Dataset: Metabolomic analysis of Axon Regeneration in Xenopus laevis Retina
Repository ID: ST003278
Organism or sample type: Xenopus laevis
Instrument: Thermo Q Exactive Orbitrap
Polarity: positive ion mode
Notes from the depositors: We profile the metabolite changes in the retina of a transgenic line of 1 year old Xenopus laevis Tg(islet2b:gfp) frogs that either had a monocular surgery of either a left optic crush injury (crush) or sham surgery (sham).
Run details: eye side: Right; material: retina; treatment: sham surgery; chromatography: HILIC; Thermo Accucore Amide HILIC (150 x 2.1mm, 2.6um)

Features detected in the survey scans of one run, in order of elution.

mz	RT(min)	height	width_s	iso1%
182.1900	0.41	2.3e5	4	-
215.1250	0.41	2.2e5	4	-
516.3884	0.41	2.2e5	4	-
786.4747	0.41	2.1e5	4	-
374.3410	0.41	2.1e5	4	-
308.2424	0.41	2.0e5	4	-
158.1537	0.41	1.9e5	4	-
210.1332	0.41	1.9e5	4	-
240.1800	0.41	1.8e5	4	-
169.1696	0.41	1.8e5	4	-
405.2602	0.41	1.6e5	4	-
205.1907	0.41	1.6e5	4	-
752.5144	0.41	1.6e5	4	-
285.2895	0.41	1.5e5	4	-
564.3577	0.41	1.5e5	4	-
212.1488	0.41	1.5e5	4	-
183.1620	0.41	1.5e5	4	-
550.3492	0.41	1.5e5	4	-
388.3927	0.41	1.5e5	4	-
703.3776	0.41	1.4e5	4	-
71.0821	0.41	1.4e5	4	-
560.4143	0.41	1.4e5	4	41
239.1483	0.41	1.3e5	4	-
336.2736	0.41	1.3e5	4	-
208.1176	0.41	1.1e5	4	-
480.2891	0.41	1.1e5	4	-
280.1903	0.41	1.0e5	5	-
434.2658	0.41	9.6e4	4	-
594.3754	0.41	9.3e4	4	-
661.3485	0.41	8.2e4	4	-
437.2349	0.48	1.5e6	4	17
453.2088	0.48	1.4e6	4	-
81.0453	0.48	1.4e6	4	-
130.1590	0.48	1.4e6	4	-
483.2475	0.48	1.4e6	4	-
449.2865	0.48	1.4e6	4	-
337.1457	0.48	1.3e6	4	22
571.2998	0.48	1.3e6	4	31
296.2942	0.48	1.3e6	5	-
129.1386	0.48	1.3e6	4	-
326.3775	0.48	1.3e6	4	-
242.2838	0.48	1.3e6	4	-
685.3915	0.48	1.2e6	4	-
182.1902	0.48	1.2e6	4	-
123.0791	0.48	1.2e6	4	-
543.2477	0.48	1.1e6	4	-
372.2585	0.48	1.1e6	4	-
472.3624	0.48	1.1e6	4	-
497.2350	0.48	1.1e6	4	-
509.2867	0.48	1.1e6	5	-
348.3254	0.48	1.1e6	5	-
581.3649	0.48	1.1e6	4	40
444.3310	0.48	1.1e6	4	-
368.4244	0.48	1.1e6	4	-
94.0656	0.48	1.1e6	6	-
277.1044	0.48	1.1e6	5	-
312.2891	0.48	1.0e6	4	-
533.3867	0.48	1.0e6	4	-
270.2785	0.48	1.0e6	10	17
114.1279	0.48	1.0e6	4	-
568.3415	0.48	1.0e6	4	-
354.1479	0.48	9.8e5	4	-
136.1120	0.48	9.8e5	8	-
625.3911	0.48	9.8e5	4	-
122.0965	0.48	9.7e5	7	-
719.3521	0.48	9.4e5	4	-
314.3047	0.48	9.1e5	4	-
615.3260	0.48	9.1e5	5	-
302.2836	0.48	8.6e5	10	-
481.2609	0.48	8.5e5	4	-
106.0654	0.48	8.4e5	5	-
188.1642	0.48	8.4e5	7	-
108.0810	0.48	8.4e5	4	-
655.4001	0.48	8.3e5	4	-
330.3148	0.48	8.2e5	4	-
215.1251	0.48	8.1e5	4	-
251.1848	0.48	8.0e5	5	-
240.1801	0.48	8.0e5	4	-
97.0764	0.48	8.0e5	6	-
183.1620	0.48	7.9e5	4	-
677.3223	0.48	7.3e5	10	-
212.1489	0.48	7.2e5	4	-
202.1798	0.48	7.2e5	5	-
374.3410	0.48	7.0e5	4	-
233.0782	0.48	7.0e5	5	-
91.0545	0.48	6.9e5	4	-
633.2966	0.48	6.9e5	5	-
255.1563	0.48	6.9e5	6	-
550.3494	0.48	6.7e5	4	-
210.1333	0.48	6.7e5	4	-
366.2915	0.48	6.6e5	4	26
120.0808	0.48	6.5e5	8	-
205.1908	0.48	6.4e5	4	-
669.4173	0.48	6.4e5	5	-
106.0460	0.48	6.2e5	4	-
158.1538	0.48	6.1e5	4	-
116.1435	0.48	6.0e5	5	-
143.1178	0.48	6.0e5	5	-
174.1487	0.48	5.9e5	5	-
270.3149	0.48	5.9e5	6	-
254.2838	0.48	5.9e5	9	-
387.0864	0.48	5.8e5	6	-
239.1484	0.48	5.7e5	4	-
462.2973	0.48	5.7e5	5	-
439.2212	0.48	5.6e5	9	-
172.1692	0.48	5.6e5	16	-
144.1381	0.48	5.5e5	9	-
296.2426	0.48	5.5e5	5	-
338.2602	0.48	5.4e5	5	-
703.3780	0.48	5.4e5	4	-
195.1224	0.48	5.3e5	7	-
169.1696	0.48	5.3e5	8	-
195.1490	0.48	5.3e5	7	-
313.3205	0.48	5.2e5	5	-
336.2736	0.48	5.0e5	4	-
525.2874	0.48	5.0e5	5	-
368.3514	0.48	5.0e5	6	-
121.9745	0.48	4.9e5	8	-
183.1489	0.48	4.8e5	10	-
350.1661	0.48	4.6e5	6	-
433.2828	0.48	4.5e5	4	-
312.3620	0.48	4.5e5	5	-
186.1849	0.48	4.4e5	9	-
208.1175	0.48	4.4e5	5	-
172.1329	0.48	4.4e5	6	-
414.3359	0.48	4.3e5	6	-
90.0918	0.48	4.2e5	10	-
117.1024	0.48	4.2e5	6	-
326.2529	0.48	4.1e5	4	-
285.2896	0.48	4.0e5	4	-
134.0962	0.48	4.0e5	9	-
480.2894	0.48	3.9e5	4	-
114.0664	0.48	3.7e5	7	-
128.1182	0.48	3.7e5	5	-
405.0526	0.48	3.6e5	6	-
268.2111	0.48	3.5e5	9	-
73.0766	0.48	3.4e5	5	-
181.1696	0.48	3.4e5	5	-
569.3133	0.48	3.3e5	7	-
400.3047	0.48	3.1e5	12	-
156.0418	0.48	3.1e5	14	-
283.1745	0.48	2.9e5	6	-
347.1669	0.48	2.9e5	6	-
425.2863	0.48	2.9e5	5	-
242.2474	0.48	2.8e5	6	-
271.2740	0.48	2.7e5	5	-
354.2840	0.48	2.7e5	9	-
280.1903	0.48	2.6e5	6	-
97.0400	0.48	2.4e5	12	-
222.1696	0.48	2.4e5	5	-
90.9771	0.48	2.3e5	5	-
508.3206	0.48	2.2e5	6	-
250.2007	0.48	2.2e5	7	-
142.1337	0.48	1.8e5	10	-
416.2839	0.54	6.0e5	5	-
460.3099	0.54	3.6e5	5	-
638.3999	0.54	3.3e5	4	-
789.4064	0.54	3.0e5	7	-
373.2615	0.54	2.4e5	8	-
87.7112	0.54	2.1e5	6	-
87.7097	0.54	1.4e5	5	-
87.7089	0.54	1.3e5	5	-
614.4817	0.54	8.8e4	7	-
115.1230	0.57	1.5e6	4	-
116.1070	0.57	1.5e6	4	-
509.2859	0.57	1.4e6	4	35
708.4873	0.57	1.4e6	4	52
160.1328	0.57	1.4e6	4	-
342.3356	0.57	1.4e6	6	-
615.3252	0.57	1.4e6	4	-
69.0453	0.57	1.3e6	5	-
111.0917	0.57	1.3e6	5	-
581.3642	0.57	1.3e6	4	37
763.3767	0.57	1.3e6	7	-
337.1453	0.57	1.3e6	4	-
296.2938	0.57	1.3e6	4	-
444.3305	0.57	1.3e6	4	23
506.3230	0.57	1.3e6	4	35
483.2469	0.57	1.2e6	4	33
659.3513	0.57	1.2e6	6	-
119.1178	0.57	1.2e6	4	-
449.2860	0.57	1.2e6	4	29
478.2915	0.57	1.2e6	4	32
242.2835	0.57	1.2e6	4	-
153.1383	0.57	1.2e6	4	-
312.2887	0.57	1.1e6	4	-
348.3248	0.57	1.1e6	4	-
127.1228	0.57	1.1e6	4	-
150.1274	0.57	1.1e6	4	-
703.3769	0.57	1.1e6	4	20
516.3877	0.57	1.0e6	4	-
742.4484	0.57	1.0e6	5	34
729.4162	0.57	1.0e6	8	-
146.9800	0.57	9.6e5	4	-
338.2598	0.57	9.6e5	5	-
330.3143	0.57	9.3e5	5	-
108.0809	0.57	9.2e5	4	-
81.0452	0.57	9.0e5	4	-
481.2604	0.57	8.9e5	5	-
520.3312	0.57	8.6e5	5	23
